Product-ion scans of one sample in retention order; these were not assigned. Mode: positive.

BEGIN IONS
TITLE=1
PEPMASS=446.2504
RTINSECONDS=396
107.087 81
126.061 67
128.962 67
147.115 74
158.112 67
162.948 70
191.110 81
197.088 72
199.072 77
221.045 95
226.956 82
241.078 82
264.165 75
277.178 93
278.134 72
315.132 100
359.221 82
389.097 70
410.216 68
411.091 68
417.272 91
443.293 74
END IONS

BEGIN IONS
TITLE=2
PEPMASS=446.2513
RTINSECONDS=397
139.078 51
149.092 55
163.080 53
165.061 48
165.094 56
203.096 48
222.233 54
225.028 47
232.111 52
239.075 92
242.093 54
264.181 48
277.182 75
300.081 47
310.917 56
313.132 45
317.209 100
318.213 100
359.217 92
365.304 53
407.162 46
439.311 68
END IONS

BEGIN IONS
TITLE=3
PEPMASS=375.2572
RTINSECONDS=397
135.077 77
135.117 90
136.041 94
159.092 85
183.074 87
187.147 77
189.115 100
235.239 77
253.078 81
256.216 77
265.139 85
288.925 75
289.762 77
END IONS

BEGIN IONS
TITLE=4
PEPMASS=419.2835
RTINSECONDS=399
111.076 88
112.047 72
127.038 79
142.058 72
155.068 79
169.079 72
226.949 88
264.165 75
265.081 82
280.150 74
282.902 77
293.130 72
313.209 77
321.363 75
335.216 77
341.195 93
347.837 72
358.240 70
386.061 100
403.203 72
416.992 88
417.338 75
END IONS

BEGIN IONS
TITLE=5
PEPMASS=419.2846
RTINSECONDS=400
106.071 42
127.035 57
155.083 40
199.091 48
215.108 48
293.138 100
294.187 41
302.118 42
307.173 45
311.243 45
313.244 42
319.165 43
335.216 75
335.243 44
341.209 88
342.674 46
353.689 46
359.665 43
384.063 47
386.061 44
392.670 43
416.306 44
END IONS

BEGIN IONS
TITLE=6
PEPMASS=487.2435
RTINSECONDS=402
111.044 53
151.113 39
170.093 54
196.109 50
242.284 51
243.171 61
247.104 70
271.143 41
272.123 44
288.912 47
341.224 39
348.128 100
349.141 46
350.129 40
354.209 53
420.107 45
429.220 43
438.215 52
440.889 42
467.288 43
485.314 41
485.347 55
END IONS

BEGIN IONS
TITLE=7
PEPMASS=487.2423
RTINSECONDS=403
92.055 69
109.098 67
122.831 61
133.024 63
179.108 63
272.129 100
277.077 77
277.143 64
286.182 70
305.250 63
330.301 64
332.152 64
334.387 63
348.134 99
359.220 81
383.158 76
390.689 70
405.308 69
421.299 63
439.278 64
484.288 63
485.344 81
END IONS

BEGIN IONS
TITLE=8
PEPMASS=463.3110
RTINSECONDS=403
99.044 29
100.113 26
111.042 30
128.069 54
175.090 29
199.088 29
250.142 100
259.110 28
271.100 31
279.178 29
295.126 26
311.082 33
319.162 27
326.149 33
327.149 29
328.147 53
338.857 29
367.254 29
377.184 28
397.846 29
460.895 29
461.208 30
END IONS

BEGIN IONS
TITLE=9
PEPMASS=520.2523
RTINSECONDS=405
124.111 24
148.075 35
151.076 27
151.106 28
199.164 26
202.082 34
207.016 44
223.062 24
232.839 24
235.133 30
261.042 23
263.130 27
278.208 100
280.197 24
305.171 35
357.092 28
362.801 27
419.083 27
441.328 27
499.357 23
517.351 36
517.388 61
END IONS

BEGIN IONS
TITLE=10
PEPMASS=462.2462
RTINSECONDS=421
112.131 61
135.082 43
157.063 33
162.091 52
175.149 35
177.054 38
177.088 100
213.065 36
215.085 33
246.116 42
250.176 95
261.168 44
311.229 46
361.215 35
394.227 47
395.250 33
418.839 35
426.260 35
427.353 39
440.150 33
460.258 89
460.336 35
END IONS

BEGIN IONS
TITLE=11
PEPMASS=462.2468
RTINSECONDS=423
121.094 23
131.091 23
134.095 32
149.016 23
162.094 28
170.101 28
177.089 100
183.053 22
193.038 23
196.068 24
250.179 71
334.853 25
349.173 22
351.250 31
385.455 23
394.231 28
396.250 48
415.211 34
426.255 29
428.227 28
430.212 23
460.253 28
END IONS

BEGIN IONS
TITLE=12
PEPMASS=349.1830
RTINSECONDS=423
102.938 52
117.072 46
119.083 46
135.079 49
191.011 40
217.189 49
223.136 58
227.114 58
264.145 44
270.311 100
280.240 65
303.226 46
307.047 63
324.923 51
333.300 53
338.692 65
342.114 56
347.265 51
END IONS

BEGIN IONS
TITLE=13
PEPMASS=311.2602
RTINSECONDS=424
133.102 6
155.083 7
169.896 7
176.105 7
189.009 7
203.133 6
209.048 10
219.061 7
220.111 7
222.156 7
225.061 6
253.154 13
255.086 6
276.227 6
288.683 9
291.028 8
291.262 6
293.246 6
309.124 16
309.205 30
309.291 7
311.256 100
END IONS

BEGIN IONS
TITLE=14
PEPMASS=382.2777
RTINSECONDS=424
100.075 7
137.055 5
160.075 6
216.919 4
225.118 5
227.123 5
239.092 7
273.041 4
289.180 5
292.030 5
292.091 6
297.240 6
319.885 5
335.659 4
339.224 6
341.107 5
380.272 4
382.273 100
END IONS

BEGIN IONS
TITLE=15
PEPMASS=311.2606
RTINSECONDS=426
81.882 24
147.079 20
177.174 25
195.071 19
201.000 21
213.902 19
215.924 20
221.150 20
248.150 19
250.914 21
252.136 20
253.053 20
260.147 20
271.268 20
274.915 20
275.169 44
275.199 20
275.265 21
280.271 20
309.140 40
309.206 100
309.243 43
END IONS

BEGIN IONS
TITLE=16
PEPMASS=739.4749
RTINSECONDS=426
123.082 18
158.961 24
180.108 15
221.116 22
234.108 18
236.061 17
274.138 37
311.260 25
374.164 21
382.281 25
384.257 16
392.848 15
393.314 17
455.273 16
531.243 18
576.343 17
612.360 100
613.360 78
614.370 26
614.417 16
628.743 17
736.504 28
END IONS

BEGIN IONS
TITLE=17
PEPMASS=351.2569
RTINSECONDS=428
170.007 14
177.092 17
197.047 15
203.094 15
204.996 15
215.099 15
225.145 14
226.131 23
229.155 18
319.102 15
328.171 16
331.305 16
334.169 18
349.177 100
349.288 15
END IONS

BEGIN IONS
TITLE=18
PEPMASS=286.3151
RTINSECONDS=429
87.993 9
140.104 11
171.115 17
173.028 10
173.125 15
250.255 11
255.115 10
269.193 9
269.915 13
283.736 10
284.283 10
284.331 100
END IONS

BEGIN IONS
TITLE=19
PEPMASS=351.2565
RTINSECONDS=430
93.066 6
145.102 8
177.160 7
181.178 6
203.093 7
215.104 7
217.159 7
235.202 6
254.165 6
271.015 6
281.154 6
292.214 9
294.064 7
303.677 8
306.901 7
331.313 7
333.237 19
337.316 9
343.419 6
349.175 100
349.239 11
349.282 10
END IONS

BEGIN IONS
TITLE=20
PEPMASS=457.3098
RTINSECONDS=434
129.066 57
154.056 58
221.166 72
233.161 75
251.207 54
272.123 57
299.126 57
318.201 59
319.204 70
349.170 66
352.664 74
357.664 68
363.898 55
390.708 59
393.297 57
401.722 60
419.148 76
422.300 60
425.295 55
455.119 57
455.306 100
455.446 55
END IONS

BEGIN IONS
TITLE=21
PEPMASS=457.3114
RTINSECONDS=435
128.119 41
135.124 36
137.093 35
154.076 33
159.117 34
174.879 50
231.088 36
241.066 38
243.133 90
272.122 62
274.130 32
305.870 32
318.203 100
353.068 33
375.226 41
381.262 33
385.272 34
400.240 35
412.159 34
415.778 39
423.234 36
454.171 36
END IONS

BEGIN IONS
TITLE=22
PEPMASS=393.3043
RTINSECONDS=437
89.080 20
117.066 19
121.066 24
123.080 23
161.061 23
187.057 22
261.063 18
266.184 22
272.216 25
293.174 21
296.925 18
330.139 20
330.896 21
333.274 79
335.290 37
345.225 22
347.177 22
350.165 24
350.195 23
353.170 20
362.200 24
391.193 100
END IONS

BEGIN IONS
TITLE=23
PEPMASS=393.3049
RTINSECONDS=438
179.111 6
333.275 100
334.281 27
335.283 11
391.190 9
END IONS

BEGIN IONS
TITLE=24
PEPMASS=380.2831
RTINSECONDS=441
91.053 11
97.067 21
112.999 12
135.109 16
158.963 15
187.024 13
213.159 12
234.147 12
241.201 12
245.246 14
261.020 12
288.236 12
297.215 12
309.255 14
311.255 100
312.262 17
313.261 19
349.252 13
356.194 13
363.200 13
377.250 14
378.310 14
END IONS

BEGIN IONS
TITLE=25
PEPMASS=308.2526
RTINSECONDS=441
98.975 55
131.000 45
142.013 40
160.122 38
163.979 47
164.117 59
173.117 100
182.125 45
191.102 45
191.124 44
223.023 39
241.158 68
261.055 40
268.194 60
271.191 72
273.257 41
274.875 40
283.076 45
286.172 43
289.271 38
297.710 51
306.251 72
END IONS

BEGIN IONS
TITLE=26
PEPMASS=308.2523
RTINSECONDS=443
91.044 25
131.000 87
148.003 18
161.982 19
164.112 31
173.115 100
182.125 49
191.133 24
201.133 23
205.794 18
210.137 33
253.072 20
253.183 44
257.751 22
262.115 17
268.990 25
271.126 21
271.188 37
289.202 53
289.265 20
291.986 19
305.164 18
END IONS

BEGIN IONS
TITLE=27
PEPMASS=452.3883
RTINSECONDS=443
173.120 11
182.120 4
195.076 4
210.135 6
243.932 4
253.132 3
307.850 5
308.246 100
308.311 4
308.747 42
309.251 9
309.751 3
310.243 5
327.225 8
328.760 4
329.214 4
329.276 4
345.227 7
347.225 3
416.728 4
445.297 4
452.382 4
END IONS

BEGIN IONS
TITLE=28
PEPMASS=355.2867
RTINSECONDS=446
113.075 24
130.124 37
145.096 27
159.076 26
163.059 24
203.138 33
219.069 26
220.932 28
245.245 28
275.079 26
279.124 26
289.927 28
313.303 25
314.202 28
314.294 28
316.241 31
326.147 31
331.292 25
332.329 25
350.298 25
353.263 100
353.752 25
END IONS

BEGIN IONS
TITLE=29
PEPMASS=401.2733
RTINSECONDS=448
105.066 31
109.098 28
112.989 29
121.096 31
144.085 27
206.909 39
214.132 38
217.054 29
234.092 100
235.084 27
259.178 32
271.202 35
331.156 34
349.145 29
350.660 28
360.867 27
368.156 28
374.230 28
380.284 32
398.299 31
399.198 30
399.308 70
END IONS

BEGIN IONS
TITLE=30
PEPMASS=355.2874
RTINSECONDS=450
69.987 13
108.084 11
135.117 12
161.122 10
198.999 10
199.139 12
223.065 11
226.173 13
249.114 11
258.288 14
263.241 10
295.164 10
296.167 12
299.137 15
304.750 11
327.123 12
332.316 14
333.195 12
337.653 11
338.868 10
353.165 12
353.265 100
END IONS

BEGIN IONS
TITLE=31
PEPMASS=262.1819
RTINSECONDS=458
130.086 80
133.065 90
161.068 84
162.930 72
165.983 74
193.119 82
208.013 78
209.045 80
222.112 92
227.132 90
237.083 70
237.111 100
243.137 92
255.042 72
260.230 84
260.286 76
END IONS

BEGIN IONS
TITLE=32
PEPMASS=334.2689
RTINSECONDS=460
77.984 65
112.986 51
131.005 70
139.146 54
149.084 53
155.085 51
163.111 48
165.158 45
177.120 46
186.127 51
189.161 57
205.152 55
207.172 49
251.062 54
259.152 54
319.204 53
319.236 45
319.294 100
324.987 65
332.210 60
332.245 85
332.328 69
END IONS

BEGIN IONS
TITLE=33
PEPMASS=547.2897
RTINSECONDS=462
123.885 72
133.104 89
164.111 70
178.152 75
179.945 72
185.091 84
196.109 88
235.089 74
239.079 81
249.057 89
261.145 77
279.228 74
328.196 75
345.136 91
350.175 79
417.260 81
419.250 86
441.776 74
486.296 100
527.016 86
545.365 98
545.409 88
END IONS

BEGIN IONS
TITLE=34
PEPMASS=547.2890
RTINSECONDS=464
100.075 46
133.985 44
151.113 54
163.078 50
214.114 42
220.936 47
232.126 46
235.089 41
238.947 40
264.129 44
265.081 38
285.190 45
314.187 63
378.736 42
391.212 40
449.209 38
485.231 43
495.265 45
501.276 39
511.321 38
528.635 55
545.361 100
END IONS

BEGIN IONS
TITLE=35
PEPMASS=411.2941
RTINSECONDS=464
120.969 74
173.094 61
183.058 59
183.120 59
214.128 62
239.187 59
253.157 71
271.202 61
276.928 64
287.227 67
311.236 86
313.368 79
318.963 71
327.223 83
342.176 62
344.925 62
360.141 68
392.734 64
409.156 61
409.254 68
409.331 100
409.406 62
END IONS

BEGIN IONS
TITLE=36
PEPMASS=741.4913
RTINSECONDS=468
160.080 10
203.099 10
234.105 10
235.111 13
247.138 12
251.122 12
276.155 17
276.190 10
325.287 13
326.194 11
384.151 11
394.287 13
395.282 18
409.068 10
453.308 11
455.319 10
465.871 11
531.242 11
568.366 12
614.378 100
615.374 46
697.537 10
END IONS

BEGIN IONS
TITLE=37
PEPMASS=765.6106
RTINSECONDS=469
120.958 6
158.965 17
193.094 10
199.145 8
211.142 9
317.216 6
339.135 7
357.258 8
360.074 7
367.186 8
392.189 7
393.203 8
394.291 100
395.292 29
396.290 15
402.022 6
409.233 8
424.888 7
450.317 7
481.105 7
560.343 8
569.216 7
END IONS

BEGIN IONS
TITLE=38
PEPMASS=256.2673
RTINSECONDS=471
102.094 87
122.104 88
131.000 83
133.097 83
163.116 81
165.066 69
178.993 67
179.014 83
200.202 87
207.170 69
210.134 87
212.953 88
224.211 69
229.107 98
232.019 100
245.102 96
252.951 87
END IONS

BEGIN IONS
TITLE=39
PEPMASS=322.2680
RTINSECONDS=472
125.088 46
131.003 49
135.077 35
149.011 33
172.121 35
180.122 100
189.132 42
198.134 48
201.014 41
201.095 44
217.139 45
231.208 32
262.069 32
275.188 37
281.177 34
285.216 52
289.111 35
303.237 35
304.260 38
304.298 35
307.270 36
308.258 42
END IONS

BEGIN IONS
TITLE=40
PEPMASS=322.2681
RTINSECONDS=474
47.042 38
112.032 53
121.096 34
131.001 44
147.108 36
149.011 41
165.056 43
171.118 54
171.941 38
172.087 46
173.120 50
180.124 100
189.132 77
200.131 35
224.136 56
244.168 51
251.216 55
267.201 37
282.841 57
285.199 35
303.297 64
313.286 47
END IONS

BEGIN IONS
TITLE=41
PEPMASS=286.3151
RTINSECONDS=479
220.912 98
223.041 89
224.107 91
252.230 100
END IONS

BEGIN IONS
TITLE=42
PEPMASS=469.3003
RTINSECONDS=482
140.998 19
226.958 16
238.950 15
262.946 18
264.945 22
267.227 16
316.175 21
316.681 20
322.257 48
336.206 15
336.282 17
337.272 16
343.220 100
344.226 54
359.243 21
421.225 19
422.226 16
425.233 16
427.280 17
466.531 99
467.281 34
467.538 61
END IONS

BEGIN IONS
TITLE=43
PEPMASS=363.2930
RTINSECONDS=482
131.002 7
149.014 14
158.962 6
163.113 6
178.998 7
190.978 6
224.924 7
226.940 7
239.242 6
260.207 7
268.185 6
281.170 7
308.797 10
319.300 10
322.263 13
322.760 7
323.264 9
336.264 7
359.239 6
361.163 8
361.260 11
363.288 100
END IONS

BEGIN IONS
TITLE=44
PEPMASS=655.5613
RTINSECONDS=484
125.024 3
180.169 3
200.089 3
304.218 3
317.222 3
325.270 100
326.272 29
327.274 6
337.267 4
353.264 43
354.266 14
502.390 3
653.391 4
END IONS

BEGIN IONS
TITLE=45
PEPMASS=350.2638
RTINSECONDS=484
109.100 55
112.026 41
119.085 39
149.009 38
161.068 39
163.141 40
180.137 42
194.124 43
225.180 43
229.179 38
237.101 35
255.089 45
260.021 36
272.094 38
287.085 35
313.301 37
317.713 51
322.717 37
329.246 38
339.124 38
348.282 100
348.761 38
END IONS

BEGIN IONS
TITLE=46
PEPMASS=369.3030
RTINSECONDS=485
226.949 30
249.142 27
253.984 26
295.191 26
301.095 31
313.191 25
313.226 28
324.729 27
350.255 100
350.755 32
351.258 28
351.286 25
367.243 30
367.281 52
END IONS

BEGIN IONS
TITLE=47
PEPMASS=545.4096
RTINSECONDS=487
131.082 60
133.065 76
137.053 61
137.954 51
145.032 64
159.069 57
189.090 59
295.219 60
297.174 60
306.138 51
318.121 57
325.145 63
333.198 81
337.265 70
361.881 64
384.246 54
502.315 60
507.211 73
511.316 100
528.347 54
542.578 73
543.243 74
END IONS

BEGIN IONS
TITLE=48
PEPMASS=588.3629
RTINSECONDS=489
96.076 38
138.092 32
202.130 33
222.117 34
238.180 33
240.151 46
254.172 100
268.951 33
274.188 38
283.166 43
304.152 35
304.260 32
360.180 31
375.215 34
392.199 41
510.322 44
515.393 31
531.308 37
561.356 35
572.418 32
585.374 40
586.281 31
END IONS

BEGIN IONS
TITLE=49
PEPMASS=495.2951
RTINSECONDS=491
125.026 57
133.095 41
146.108 42
191.104 53
195.062 47
213.186 44
226.944 48
249.167 47
265.168 41
283.196 42
288.923 42
294.921 48
353.146 47
356.903 43
380.352 56
406.282 43
430.916 41
449.337 42
472.162 48
483.180 45
484.761 47
493.325 100
END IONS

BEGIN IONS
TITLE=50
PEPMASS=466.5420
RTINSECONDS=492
194.973 54
211.110 52
220.129 70
223.130 75
253.094 61
255.007 58
258.894 70
309.206 59
317.117 62
349.364 52
353.260 58
354.260 57
366.256 59
383.227 51
424.188 61
433.842 58
447.382 62
463.334 59
464.343 100
END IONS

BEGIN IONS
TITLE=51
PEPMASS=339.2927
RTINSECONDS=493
105.079 20
106.067 16
111.113 15
197.150 16
215.152 16
224.151 19
239.230 14
259.245 16
283.093 16
291.219 15
295.195 15
299.178 13
302.004 15
305.358 16
313.167 14
319.293 15
323.164 20
333.060 16
336.414 18
337.230 26
337.271 100
337.367 16
END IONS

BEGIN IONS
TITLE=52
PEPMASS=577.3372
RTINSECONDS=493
100.073 35
240.124 38
260.204 26
275.199 29
278.192 35
293.208 24
298.346 23
318.249 23
341.676 32
343.228 41
361.232 100
376.336 23
406.266 23
441.286 25
444.688 30
456.224 33
461.002 25
462.679 24
519.259 23
551.300 26
575.303 65
575.394 25
END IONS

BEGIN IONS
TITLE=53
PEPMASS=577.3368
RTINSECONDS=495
139.038 14
171.109 13
226.948 13
240.090 12
247.131 14
275.193 20
305.254 14
311.131 15
317.209 20
330.240 15
343.221 21
344.231 20
361.232 100
362.236 37
430.231 12
516.492 14
529.166 13
541.854 13
575.309 27
575.401 19
575.506 13
575.640 13
END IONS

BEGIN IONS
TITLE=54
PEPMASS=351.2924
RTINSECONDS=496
107.968 59
140.007 84
146.101 67
147.091 71
149.128 73
151.106 56
161.132 57
177.158 59
184.104 59
212.199 76
219.070 83
240.146 73
241.220 62
283.136 56
292.925 86
319.301 60
328.077 60
337.310 57
349.169 91
349.268 100
349.354 71
END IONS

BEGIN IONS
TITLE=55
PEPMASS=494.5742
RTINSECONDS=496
98.066 33
120.091 40
169.100 39
203.051 40
214.012 32
220.936 32
226.949 75
275.202 100
279.162 38
280.954 34
285.277 52
288.920 22
341.169 32
364.175 36
377.246 51
426.314 32
434.693 31
449.245 36
454.203 35
492.534 39
END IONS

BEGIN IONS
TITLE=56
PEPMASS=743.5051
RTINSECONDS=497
159.964 15
201.121 19
245.118 14
288.152 18
309.067 20
340.291 14
361.209 17
367.262 14
371.159 14
384.912 16
426.306 14
468.899 21
590.253 14
599.301 15
616.392 100
617.404 23
618.405 24
627.401 16
654.809 15
702.208 15
713.471 18
740.364 14
END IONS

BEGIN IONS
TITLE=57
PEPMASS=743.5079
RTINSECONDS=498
131.176 12
149.102 13
226.953 32
234.110 32
284.149 15
303.206 13
325.265 12
335.138 12
341.232 12
359.206 16
362.238 12
362.294 14
434.295 13
504.294 12
513.304 12
543.219 13
616.393 100
617.397 26
618.389 18
619.413 13
629.417 12
739.972 13
END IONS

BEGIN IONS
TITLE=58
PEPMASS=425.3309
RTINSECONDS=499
98.037 41
117.068 40
127.948 49
128.040 37
145.047 39
157.047 58
160.151 51
161.036 39
183.064 35
198.085 39
232.176 36
243.163 43
301.203 40
305.234 37
310.216 45
325.272 58
343.257 35
401.193 40
407.312 100
408.324 64
423.264 88
423.775 46
END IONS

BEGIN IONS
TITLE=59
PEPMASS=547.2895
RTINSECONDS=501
181.117 12
187.074 16
197.125 12
220.936 11
235.131 11
249.114 11
303.238 14
313.175 11
322.253 12
331.188 100
332.187 21
334.188 10
342.200 12
379.287 17
421.226 12
476.976 11
510.319 12
516.244 15
531.344 12
544.338 13
545.364 13
545.411 26
END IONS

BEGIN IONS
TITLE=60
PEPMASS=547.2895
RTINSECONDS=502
233.934 7
235.001 7
235.134 7
269.222 7
271.238 7
277.144 7
285.198 7
294.686 8
331.186 100
332.187 25
372.096 7
383.270 6
392.927 7
412.347 7
465.239 6
481.184 8
487.861 6
499.255 7
513.520 8
530.591 7
545.264 10
545.403 9
END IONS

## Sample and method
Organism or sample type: Cyanobacteria
MS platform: maXis
Preparation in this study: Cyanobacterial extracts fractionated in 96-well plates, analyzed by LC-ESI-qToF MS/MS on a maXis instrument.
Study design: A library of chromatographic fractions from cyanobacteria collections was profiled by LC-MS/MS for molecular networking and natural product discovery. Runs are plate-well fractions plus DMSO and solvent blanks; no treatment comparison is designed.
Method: LC-ESI-qToF MS/MS, maXis
Data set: Cyanobacteria
